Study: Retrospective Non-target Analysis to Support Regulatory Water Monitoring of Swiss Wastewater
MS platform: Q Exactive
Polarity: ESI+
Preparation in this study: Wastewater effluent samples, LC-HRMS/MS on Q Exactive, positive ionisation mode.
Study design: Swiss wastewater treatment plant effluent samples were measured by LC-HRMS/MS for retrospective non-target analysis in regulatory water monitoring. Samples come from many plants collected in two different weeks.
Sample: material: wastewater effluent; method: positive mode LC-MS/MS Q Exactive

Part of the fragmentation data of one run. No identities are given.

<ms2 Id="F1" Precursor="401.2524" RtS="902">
<mz_array>80.948 82.945 93.070 149.060 163.039 265.959 278.288 329.230 373.807 401.250</mz_array>
<intensity_array>31 10 8 9 9 8 8 100 9 23</intensity_array>
</ms2>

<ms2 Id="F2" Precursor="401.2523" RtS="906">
<mz_array>54.987 80.948 81.043 82.945 89.060 121.900 127.105 329.231 338.032 401.249</mz_array>
<intensity_array>8 32 9 13 16 9 9 100 11 47</intensity_array>
</ms2>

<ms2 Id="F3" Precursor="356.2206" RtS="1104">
<mz_array>62.060 71.086 80.948 82.945 95.086 105.070 109.102 121.065 265.741 356.222</mz_array>
<intensity_array>9 9 13 9 14 8 8 10 9 100</intensity_array>
</ms2>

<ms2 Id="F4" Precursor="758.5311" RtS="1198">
<mz_array>73.047 91.058 149.045 167.056 184.074 225.044 239.096 299.063 344.976 359.030</mz_array>
<intensity_array>32 53 30 49 19 29 22 100 26 41</intensity_array>
</ms2>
